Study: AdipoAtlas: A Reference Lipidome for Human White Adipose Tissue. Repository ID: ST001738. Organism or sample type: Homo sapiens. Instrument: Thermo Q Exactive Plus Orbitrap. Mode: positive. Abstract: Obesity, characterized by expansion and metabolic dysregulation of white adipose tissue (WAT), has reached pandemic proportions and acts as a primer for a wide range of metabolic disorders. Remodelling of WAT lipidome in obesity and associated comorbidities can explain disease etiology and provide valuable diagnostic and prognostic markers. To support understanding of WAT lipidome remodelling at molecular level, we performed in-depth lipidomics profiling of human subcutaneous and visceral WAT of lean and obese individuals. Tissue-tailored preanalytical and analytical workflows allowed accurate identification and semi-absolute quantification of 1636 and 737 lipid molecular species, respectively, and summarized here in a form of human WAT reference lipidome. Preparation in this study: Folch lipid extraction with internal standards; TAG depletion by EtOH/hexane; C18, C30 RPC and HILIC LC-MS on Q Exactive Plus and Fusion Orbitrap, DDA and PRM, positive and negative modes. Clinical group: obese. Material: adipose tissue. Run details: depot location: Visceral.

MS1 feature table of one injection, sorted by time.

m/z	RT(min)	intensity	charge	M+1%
718.538	15.81	1.8e6	1	46
146.980	15.82	4.2e6	-	-
103.956	15.82	1.4e6	-	-
165.091	15.83	4.4e6	-	-
468.336	15.83	9.9e5	1	37
445.367	15.83	3.3e6	1	32
768.553	15.83	1.4e6	1	60
453.366	15.83	1.1e6	1	17
719.569	15.83	5.5e5	1	52
165.091	15.87	4.8e6	-	-
160.023	15.87	6.5e5	-	-
519.441	15.89	3.6e6	1	34
452.362	15.89	3.2e6	-	-
149.023	15.89	2.1e6	-	-
575.407	15.89	1.7e6	1	33
103.956	15.89	1.3e6	-	-
121.966	15.89	7.7e5	-	-
141.000	15.90	4.7e6	-	-
214.084	15.90	1.6e6	-	-
257.211	15.91	7.5e5	1	14
214.095	15.92	1.2e6	-	-
582.509	15.95	6.5e5	-	-
102.092	15.96	2.5e6	-	-
214.085	15.96	1.5e6	-	-
146.980	15.98	4.3e6	-	-
114.092	15.98	1.4e6	-	-
214.084	15.99	1.4e6	-	-
532.470	16.01	4.4e6	1	39
186.044	16.01	7.4e5	-	-
786.524	16.02	5.7e5	-	-
141.000	16.03	4.6e6	-	-
647.539	16.04	5.0e5	1	55
759.586	16.05	5.2e6	1	44
492.477	16.05	3.2e6	1	37
742.560	16.05	2.0e6	1	42
585.449	16.05	9.8e5	1	43
535.399	16.05	5.1e5	1	43
118.065	16.08	2.1e6	-	-
125.986	16.08	1.1e6	-	-
339.289	16.09	2.1e6	1	23
184.073	16.09	1.8e6	-	-
569.541	16.09	8.6e5	-	-
580.493	16.09	3.4e6	1	42
764.542	16.09	3.2e6	1	44
740.558	16.09	2.7e6	-	-
368.388	16.09	1.6e6	1	33
103.956	16.09	1.3e6	-	-
809.588	16.09	1.2e6	-	-
551.503	16.09	1.1e6	1	40
794.568	16.09	5.5e5	1	53
236.071	16.10	1.2e6	-	-
545.456	16.10	6.9e5	1	47
797.529	16.10	6.7e5	1	47
757.537	16.10	5.9e5	-	-
214.085	16.11	1.3e6	-	-
739.526	16.12	5.5e5	-	-
775.547	16.13	7.3e5	-	-
792.574	16.13	5.1e5	-	-
741.561	16.14	1.1e6	-	-
771.572	16.14	1.1e6	-	-
862.624	16.15	4.6e6	1	48
757.042	16.15	7.0e5	-	-
884.606	16.16	4.7e6	1	49
832.584	16.16	3.8e6	1	57
770.569	16.16	2.4e6	-	-
125.000	16.16	2.0e6	-	-
371.264	16.16	1.4e6	-	-
722.547	16.16	1.3e6	-	-
703.603	16.16	1.2e6	-	-
707.585	16.16	7.0e5	-	-
371.358	16.16	6.0e5	-	-
391.777	16.17	5.6e5	2	43
723.049	16.20	1.1e6	2	61
703.616	16.20	8.2e5	1	44
214.084	16.21	1.3e6	-	-
371.766	16.21	7.4e5	-	-
215.095	16.21	5.1e5	-	-
141.000	16.21	4.6e6	-	-
765.561	16.22	3.5e6	-	-
726.057	16.22	3.2e6	1	15
125.000	16.22	2.2e6	-	-
741.530	16.22	2.1e6	1	41
791.577	16.22	1.0e6	-	-
185.076	16.22	1.0e6	-	-
175.891	16.22	9.1e5	-	-
636.496	16.22	5.5e5	-	-
828.550	16.24	1.9e6	1	57
1076.839	16.24	7.3e5	2	124
834.590	16.24	6.1e5	-	-
790.573	16.25	1.6e6	-	-
199.188	16.26	1.6e6	-	-
1428.123	16.27	8.1e5	1	84
445.367	16.27	7.5e5	1	37
766.564	16.27	6.6e5	-	-
1442.216	16.28	6.9e5	1	68
212.074	16.28	2.0e6	-	-
141.000	16.29	4.8e6	-	-
149.023	16.29	2.0e6	-	-
125.000	16.29	1.4e6	-	-
214.084	16.29	1.2e6	-	-
526.293	16.29	6.5e5	-	-
766.538	16.29	6.3e5	-	-
185.076	16.29	6.0e5	-	-
114.092	16.30	1.5e6	-	-
1441.213	16.30	9.3e5	-	-
1409.103	16.30	7.5e5	-	-
102.092	16.32	3.1e6	-	-
118.065	16.33	2.0e6	-	-
103.956	16.33	1.2e6	-	-
160.023	16.34	7.5e5	-	-
102.092	16.35	2.7e6	-	-
793.543	16.35	2.3e6	1	49
544.303	16.35	2.0e6	1	34
737.639	16.35	1.8e6	-	-
361.273	16.35	1.0e6	1	35
585.448	16.35	6.3e5	1	28
1410.108	16.35	5.9e5	1	46
728.519	16.36	3.5e6	1	37
743.092	16.36	7.1e5	2	72
1436.123	16.36	5.8e5	1	45
104.107	16.37	6.0e5	-	-
776.602	16.37	5.5e5	1	45
727.038	16.38	5.6e5	-	-
103.956	16.39	1.3e6	-	-
159.030	16.39	9.9e5	-	-
764.522	16.39	7.4e5	-	-
214.095	16.40	1.5e6	-	-
102.092	16.41	3.2e6	-	-
1435.120	16.41	5.3e5	-	-
159.011	16.42	1.7e6	-	-
822.522	16.43	1.4e6	1	50
740.045	16.43	9.5e5	2	50
732.526	16.43	5.3e5	-	-
756.539	16.44	9.4e5	-	-
214.084	16.45	1.4e6	-	-
732.584	16.45	6.6e5	1	70
146.980	16.46	3.1e6	-	-
232.119	16.46	9.1e5	-	-
755.037	16.46	6.2e5	-	-
735.562	16.47	3.4e6	1	17
722.511	16.47	1.7e6	-	-
751.571	16.47	1.3e6	-	-
767.577	16.47	9.9e5	-	-
770.509	16.47	9.6e5	1	54
118.065	16.49	2.3e6	-	-
782.604	16.49	7.2e5	-	-
731.596	16.51	1.3e6	1	41
748.527	16.51	7.2e5	1	54
1464.099	16.51	6.2e5	1	90
102.092	16.52	2.8e6	-	-
740.559	16.52	2.4e6	1	57
792.589	16.52	1.3e6	-	-
606.509	16.52	1.0e6	-	-
723.515	16.52	8.4e5	-	-
752.575	16.52	7.5e5	-	-
141.000	16.53	4.4e6	-	-
785.577	16.54	5.5e6	1	19
782.606	16.54	1.2e6	1	22
779.543	16.54	1.1e6	-	-
793.592	16.54	6.5e5	1	30
228.069	16.54	5.4e5	-	-
700.572	16.56	5.0e5	1	45
627.534	16.57	2.0e6	-	-
766.574	16.57	1.9e6	-	-
811.593	16.57	1.6e6	-	-
780.044	16.57	1.4e6	-	-
904.590	16.57	1.4e6	1	47
820.524	16.57	1.2e6	-	-
887.563	16.57	9.3e5	-	-
783.609	16.57	6.6e5	-	-
195.640	16.57	5.5e5	-	-
141.000	16.59	5.0e6	-	-
215.089	16.59	1.6e6	-	-
215.095	16.59	5.3e5	-	-
805.052	16.60	9.3e5	-	-
628.538	16.60	8.6e5	1	26
872.537	16.60	1.5e6	1	53
160.023	16.60	6.9e5	-	-
818.059	16.60	5.3e5	2	57
520.303	16.61	7.3e5	-	-
830.566	16.62	3.3e6	1	52
792.551	16.62	8.7e5	-	-
821.527	16.62	6.1e5	-	-
732.587	16.62	5.7e5	-	-
141.000	16.63	4.8e6	-	-
579.515	16.63	6.1e5	-	-
149.023	16.64	1.8e6	-	-
103.956	16.64	1.0e6	-	-
718.594	16.64	7.1e5	1	16
817.558	16.64	5.3e5	-	-
214.085	16.65	1.3e6	-	-
793.052	16.65	9.6e5	-	-
578.511	16.66	1.8e6	-	-
690.506	16.66	5.4e5	-	-
361.273	16.67	9.6e5	-	-
141.000	16.68	4.0e6	-	-
214.084	16.69	1.3e6	-	-
520.436	16.69	6.2e5	1	49
834.599	16.70	2.9e6	1	54
574.313	16.70	1.2e6	-	-
1336.074	16.70	8.8e5	1	79
728.558	16.70	5.1e5	1	53
806.059	16.70	5.1e5	-	-
199.188	16.71	1.9e6	-	-
717.590	16.71	1.7e6	-	-
758.540	16.71	1.6e6	1	53
189.640	16.71	1.1e6	-	-
103.956	16.72	9.5e5	-	-
214.095	16.74	1.2e6	-	-
759.605	16.75	9.7e5	1	43
790.573	16.76	3.3e6	1	48
742.573	16.76	8.3e5	1	45
1172.338	16.76	5.7e5	1	101
768.590	16.76	5.0e5	1	61
740.522	16.77	2.7e6	1	51
766.537	16.77	2.0e6	-	-
189.640	16.77	1.4e6	2	13
632.524	16.77	1.1e6	1	51
1160.334	16.77	1.0e6	1	31
1159.331	16.77	7.8e5	-	-
524.503	16.77	7.1e5	1	42
1160.836	16.77	7.0e5	-	-
816.590	16.77	5.8e5	-	-
189.891	16.77	5.8e5	-	-
611.184	16.78	6.9e5	1	62
777.542	16.78	5.1e5	-	-
141.000	16.79	4.7e6	-	-
758.532	16.79	2.5e6	1	44
767.542	16.79	9.6e5	-	-
758.512	16.79	6.7e5	-	-
610.183	16.80	1.4e6	-	-
398.761	16.80	5.4e5	-	-
159.011	16.81	2.0e6	-	-
758.540	16.81	1.4e6	-	-
214.084	16.81	1.2e6	-	-
769.559	16.81	7.0e5	2	117
141.000	16.82	4.7e6	-	-
1172.840	16.84	7.7e5	-	-
781.052	16.87	2.6e6	-	-
796.524	16.87	1.9e6	-	-
758.522	16.87	7.7e5	-	-
1159.833	16.88	1.3e6	-	-
793.557	16.88	1.3e6	2	103
728.574	16.88	7.4e5	-	-
550.313	16.88	5.7e5	1	47
822.540	16.88	5.5e5	-	-
337.273	16.88	5.2e5	-	-
214.084	16.89	1.1e6	-	-
492.441	16.89	6.1e5	-	-
160.023	16.90	6.8e5	-	-
103.956	16.92	9.8e5	-	-
782.055	16.92	6.7e5	-	-
102.092	16.92	2.5e6	-	-
848.537	16.93	3.4e6	1	48
214.084	16.93	1.3e6	-	-
797.527	16.93	1.0e6	1	27
758.540	16.93	7.9e5	-	-
141.000	16.94	5.1e6	-	-
214.095	16.94	1.3e6	-	-
214.085	16.94	1.0e6	-	-
149.023	16.95	1.7e6	-	-
102.092	16.97	4.5e6	-	-
495.440	16.97	3.4e6	1	46
727.572	16.97	1.6e6	-	-
838.509	16.97	5.5e5	1	48
535.433	16.98	1.7e6	-	-
577.422	16.99	5.8e5	-	-
561.449	17.00	3.8e6	1	37
146.980	17.00	3.3e6	-	-
530.478	17.00	2.3e6	1	36
716.522	17.00	2.1e6	1	40
748.527	17.00	1.9e6	-	-
742.537	17.00	1.5e6	-	-
796.584	17.00	1.5e6	1	42
778.072	17.01	9.1e5	1	63
536.436	17.01	5.6e5	-	-
819.608	17.01	5.5e5	-	-
149.023	17.02	1.6e6	-	-
739.571	17.02	7.7e5	-	-
749.530	17.03	1.0e6	1	35
149.023	17.04	1.7e6	-	-
214.095	17.04	1.5e6	1	8
214.085	17.06	1.3e6	-	-
685.435	17.06	9.7e5	-	-
753.584	17.06	7.8e5	-	-
778.574	17.07	9.7e5	1	21
743.540	17.07	7.7e5	-	-
125.986	17.08	8.3e5	-	-
539.467	17.08	5.9e5	1	45
792.573	17.08	5.0e5	-	-
717.589	17.09	4.6e6	1	45
756.622	17.09	4.4e6	-	-
690.542	17.09	3.8e6	1	43
665.460	17.09	3.2e6	1	19
709.514	17.09	9.5e5	1	28
722.559	17.09	9.2e5	1	18
285.242	17.09	8.4e5	1	30
774.541	17.09	6.8e5	1	59
257.211	17.09	6.5e5	-	-
686.438	17.09	6.3e5	1	26
776.096	17.10	1.1e6	-	-
160.023	17.11	6.7e5	-	-
680.479	17.12	5.3e6	1	47
708.511	17.12	1.6e6	-	-
141.000	17.13	4.6e6	-	-
753.648	17.13	1.1e6	-	-
188.401	17.13	5.5e5	-	-
311.258	17.14	8.5e5	-	-
753.658	17.14	5.1e5	-	-
522.524	17.15	1.2e6	-	-
791.080	17.15	7.9e5	-	-
757.624	17.15	6.2e5	-	-
141.000	17.17	4.1e6	-	-
523.528	17.17	5.6e5	-	-
184.073	17.18	3.8e6	-	-
843.581	17.18	2.2e6	1	44
753.648	17.18	1.0e6	-	-
769.555	17.18	6.2e5	1	19
313.273	17.18	5.4e5	-	-
102.092	17.19	2.5e6	-	-
160.023	17.19	9.0e5	-	-
782.076	17.20	5.2e5	1	55
738.540	17.21	9.8e5	-	-
214.095	17.23	1.4e6	-	-
149.023	17.24	1.7e6	-	-
214.085	17.24	1.2e6	-	-
807.569	17.24	2.9e6	-	-
768.553	17.24	1.3e6	-	-
774.589	17.24	1.2e6	-	-
815.575	17.24	8.8e5	-	-
874.553	17.24	8.4e5	-	-
125.986	17.24	8.3e5	-	-
753.577	17.24	5.5e5	-	-
856.543	17.24	5.4e5	1	46
788.556	17.25	5.5e6	1	48
214.084	17.26	1.6e6	-	-
814.571	17.28	1.6e6	-	-
102.092	17.30	3.1e6	1	9
744.590	17.31	8.6e5	-	-
547.472	17.32	3.2e6	1	38
796.584	17.32	3.0e6	1	55
692.558	17.32	1.4e6	1	47
603.438	17.32	1.1e6	1	40
818.605	17.32	1.1e6	-	-
745.594	17.32	6.6e5	1	35
711.566	17.32	5.8e5	1	56
804.529	17.32	5.3e5	-	-
285.242	17.33	5.7e5	1	28
589.471	17.35	5.2e5	-	-
146.980	17.36	3.1e6	-	-
214.084	17.36	1.6e6	-	-
223.096	17.36	1.1e6	-	-
105.954	17.36	5.9e5	-	-
768.491	17.37	5.0e5	-	-
747.512	17.38	1.3e6	-	-
674.511	17.38	9.2e5	-	-
337.273	17.38	6.0e5	-	-
146.980	17.39	3.1e6	-	-
214.095	17.39	1.5e6	1	26
103.956	17.39	1.2e6	-	-
141.000	17.40	4.9e6	-	-
746.509	17.42	2.8e6	-	-
614.483	17.42	2.0e6	1	21
573.487	17.42	2.0e6	-	-
629.454	17.42	9.5e5	-	-
817.591	17.43	8.4e5	-	-
636.556	17.43	5.3e5	1	41
118.065	17.43	2.0e6	-	-
214.084	17.43	1.8e6	-	-
101.079	17.44	7.5e5	-	-
574.491	17.44	7.1e5	1	31
613.480	17.45	4.9e6	-	-
770.596	17.45	4.0e6	-	-
146.980	17.45	3.2e6	-	-
796.611	17.45	2.3e6	1	21
184.073	17.45	2.0e6	-	-
772.524	17.45	1.5e6	1	39
610.530	17.45	8.0e5	-	-
591.498	17.45	5.3e5	1	43
718.574	17.46	3.6e6	1	47
816.587	17.46	1.7e6	-	-
141.000	17.47	5.2e6	-	-
114.092	17.47	1.4e6	-	-
118.065	17.48	1.9e6	-	-
214.085	17.48	1.6e6	-	-
771.598	17.49	7.5e5	-	-
146.980	17.49	2.9e6	-	-
125.986	17.49	7.6e5	-	-
214.095	17.50	1.2e6	-	-
576.475	17.51	1.3e6	1	37
832.543	17.51	9.3e5	1	50
798.600	17.51	8.7e5	-	-
781.533	17.51	5.1e5	-	-
742.608	17.51	5.0e5	1	39
790.571	17.52	4.2e6	1	45
832.582	17.52	1.1e6	-	-
820.621	17.52	9.9e5	1	57
794.567	17.52	8.8e5	-	-
1150.991	17.52	5.2e5	1	73
146.980	17.53	3.7e6	-	-
